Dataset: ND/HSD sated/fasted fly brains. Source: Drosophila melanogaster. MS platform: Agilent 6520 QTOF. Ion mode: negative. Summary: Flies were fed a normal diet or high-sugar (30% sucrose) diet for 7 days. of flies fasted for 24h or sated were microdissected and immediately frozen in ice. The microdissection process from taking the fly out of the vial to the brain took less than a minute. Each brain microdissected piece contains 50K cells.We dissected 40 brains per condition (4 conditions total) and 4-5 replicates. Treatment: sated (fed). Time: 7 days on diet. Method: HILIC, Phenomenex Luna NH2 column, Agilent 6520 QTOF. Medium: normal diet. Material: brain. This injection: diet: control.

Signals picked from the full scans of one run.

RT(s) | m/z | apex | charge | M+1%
1412 | 285.047 | 8.2e2 | - | -
1413 | 622.828 | 1.0e3 | - | -
1413 | 233.045 | 8.9e2 | - | -
1415 | 595.792 | 7.3e2 | - | -
1415 | 630.793 | 7.0e2 | 1 | 39
1416 | 519.849 | 2.0e3 | - | -
1416 | 176.931 | 1.6e3 | - | -
1416 | 996.011 | 1.4e3 | - | -
1416 | 1002.923 | 1.3e3 | - | -
1416 | 354.856 | 1.2e3 | - | -
1416 | 313.898 | 9.1e2 | - | -
1417 | 432.830 | 9.5e2 | - | -
1417 | 554.815 | 9.1e2 | - | -
1417 | 637.785 | 8.5e2 | - | -
1418 | 330.903 | 1.5e3 | - | -
1418 | 560.808 | 9.4e2 | - | -
1418 | 364.890 | 9.1e2 | - | -
1418 | 270.928 | 8.7e2 | - | -
1418 | 681.788 | 7.1e2 | - | -
1419 | 379.909 | 1.2e3 | - | -
1419 | 150.937 | 8.7e2 | - | -
1419 | 295.886 | 8.1e2 | - | -
1420 | 312.983 | 7.0e2 | - | -
1421 | 560.804 | 9.8e2 | - | -
1421 | 276.879 | 8.0e2 | - | -
1423 | 332.893 | 8.5e2 | - | -
1425 | 186.979 | 1.1e3 | - | -
1426 | 198.957 | 7.4e2 | - | -
1427 | 432.832 | 1.1e3 | - | -
1427 | 353.856 | 9.7e2 | - | -
1429 | 968.000 | 8.8e2 | - | -
1429 | 198.953 | 7.9e2 | - | -
1429 | 983.992 | 7.0e2 | - | -
1430 | 318.891 | 1.8e3 | - | -
1430 | 550.769 | 7.3e2 | - | -
1431 | 442.016 | 2.0e3 | - | -
1431 | 658.791 | 9.6e2 | - | -
1431 | 516.802 | 8.8e2 | - | -
1431 | 291.086 | 8.1e2 | - | -
1431 | 984.006 | 7.0e2 | - | -
1432 | 431.830 | 8.1e2 | - | -
1432 | 319.888 | 7.6e2 | - | -
1433 | 996.004 | 1.2e3 | - | -
1434 | 374.854 | 1.4e3 | - | -
1436 | 392.857 | 8.5e2 | - | -
1437 | 276.930 | 9.0e2 | - | -
1437 | 554.809 | 7.9e2 | - | -
1438 | 343.996 | 8.3e2 | - | -
1439 | 314.891 | 1.4e3 | - | -
1439 | 353.859 | 1.1e3 | - | -
1440 | 270.883 | 2.1e3 | - | -
1440 | 208.071 | 7.3e2 | - | -
1441 | 339.896 | 1.1e3 | - | -
1442 | 197.039 | 1.2e3 | - | -
1443 | 390.867 | 1.1e3 | - | -
1443 | 521.843 | 7.3e2 | - | -
1444 | 252.923 | 1.8e3 | - | -
1444 | 270.930 | 9.4e2 | - | -
1445 | 537.803 | 9.8e2 | - | -
1445 | 198.950 | 7.2e2 | - | -
1446 | 285.045 | 8.2e2 | - | -
1447 | 595.797 | 8.0e2 | - | -
1447 | 59.015 | 7.5e2 | - | -
1448 | 553.818 | 9.4e2 | - | -
1450 | 442.866 | 1.2e3 | - | -
1454 | 996.011 | 1.2e3 | - | -
1454 | 350.851 | 7.9e2 | - | -
1454 | 478.836 | 7.6e2 | - | -
1455 | 285.050 | 8.4e2 | - | -
1456 | 314.897 | 1.0e3 | - | -
1457 | 354.953 | 7.5e2 | - | -
1457 | 699.796 | 7.4e2 | - | -
1458 | 413.856 | 1.3e3 | - | -
1458 | 276.881 | 1.1e3 | - | -
1458 | 150.938 | 1.1e3 | - | -
1458 | 332.884 | 9.6e2 | - | -
1458 | 502.837 | 9.5e2 | - | -
1458 | 275.882 | 8.2e2 | - | -
1459 | 283.265 | 7.1e2 | - | -
1460 | 208.070 | 8.5e2 | - | -
1460 | 291.084 | 7.8e2 | - | -
1462 | 458.830 | 1.6e3 | - | -
1462 | 560.812 | 8.5e2 | - | -
1463 | 658.787 | 1.1e3 | - | -
1463 | 176.979 | 1.0e3 | - | -
1463 | 684.788 | 7.1e2 | - | -
1464 | 212.914 | 1.1e3 | - | -
1464 | 683.790 | 7.4e2 | - | -
1464 | 285.046 | 7.3e2 | - | -
1465 | 197.039 | 1.4e3 | - | -
1465 | 596.814 | 1.4e3 | - | -
1465 | 432.828 | 1.1e3 | - | -
1465 | 348.857 | 8.5e2 | - | -
1465 | 330.848 | 7.9e2 | - | -
1466 | 276.885 | 9.1e2 | - | -
1466 | 550.767 | 7.8e2 | - | -
1467 | 196.903 | 1.2e3 | - | -
1467 | 379.912 | 8.0e2 | - | -
1468 | 353.857 | 1.2e3 | - | -
1468 | 452.824 | 7.6e2 | - | -
